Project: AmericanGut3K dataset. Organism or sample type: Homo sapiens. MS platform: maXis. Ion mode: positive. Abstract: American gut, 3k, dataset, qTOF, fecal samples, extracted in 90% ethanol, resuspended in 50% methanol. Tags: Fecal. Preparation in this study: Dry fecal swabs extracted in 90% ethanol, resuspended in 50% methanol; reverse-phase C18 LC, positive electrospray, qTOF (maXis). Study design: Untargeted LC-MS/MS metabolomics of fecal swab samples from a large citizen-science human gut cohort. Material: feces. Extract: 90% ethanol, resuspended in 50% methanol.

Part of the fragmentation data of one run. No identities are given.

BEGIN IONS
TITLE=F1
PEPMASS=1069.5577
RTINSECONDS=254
149.094 9
233.157 8
301.153 18
437.235 38
438.240 13
479.247 20
1030.554 8
1031.571 11
1067.551 31
1069.558 100
END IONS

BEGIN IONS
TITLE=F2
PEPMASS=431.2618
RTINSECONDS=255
135.116 7
137.098 6
241.191 8
293.203 6
412.297 9
412.323 10
413.310 7
414.335 34
415.297 14
431.262 100
END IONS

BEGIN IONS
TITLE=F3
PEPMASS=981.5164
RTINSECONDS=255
131.086 15
157.104 15
161.094 14
193.119 20
301.154 60
349.186 32
391.192 28
447.273 14
652.357 27
981.503 100
END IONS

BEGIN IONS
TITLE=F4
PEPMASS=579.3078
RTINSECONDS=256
89.058 35
124.078 37
177.111 34
301.152 100
343.161 46
357.687 83
358.191 33
434.729 28
516.764 34
570.298 26
END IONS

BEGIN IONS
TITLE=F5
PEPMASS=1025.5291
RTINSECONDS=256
133.099 12
157.100 10
301.153 41
302.157 26
365.141 11
393.210 32
435.220 20
696.379 13
735.360 11
1025.533 100
END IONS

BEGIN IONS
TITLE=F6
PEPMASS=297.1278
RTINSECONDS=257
95.086 7
111.120 6
146.100 5
178.139 5
235.132 8
237.107 17
238.144 8
295.146 44
295.204 6
297.129 100
END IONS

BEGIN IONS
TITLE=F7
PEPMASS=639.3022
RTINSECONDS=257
83.048 13
89.058 21
124.079 27
133.087 22
177.109 21
301.155 48
429.170 31
431.175 22
516.235 26
639.303 100
END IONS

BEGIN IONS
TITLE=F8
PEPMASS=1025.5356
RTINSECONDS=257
117.070 8
125.058 10
183.117 8
301.152 39
302.156 15
393.211 15
394.210 9
435.218 27
986.545 12
1025.528 100
END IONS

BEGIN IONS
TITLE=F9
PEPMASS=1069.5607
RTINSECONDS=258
157.100 10
195.109 10
259.118 9
301.151 49
302.158 33
437.235 32
479.251 19
480.257 11
1048.582 9
1069.567 100
END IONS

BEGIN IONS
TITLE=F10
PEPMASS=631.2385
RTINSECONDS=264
89.059 15
124.080 11
133.082 9
257.128 9
266.117 9
269.095 10
301.156 33
345.144 100
346.151 19
631.243 24
END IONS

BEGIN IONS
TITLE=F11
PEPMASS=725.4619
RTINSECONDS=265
79.053 7
119.088 7
133.082 11
175.072 7
195.116 8
301.151 12
721.958 7
722.438 7
723.348 11
725.471 100
END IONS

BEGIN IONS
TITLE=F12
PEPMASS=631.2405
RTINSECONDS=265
133.084 17
177.114 11
199.125 7
200.106 7
213.099 8
242.101 8
345.143 100
346.140 19
511.246 8
631.242 23
END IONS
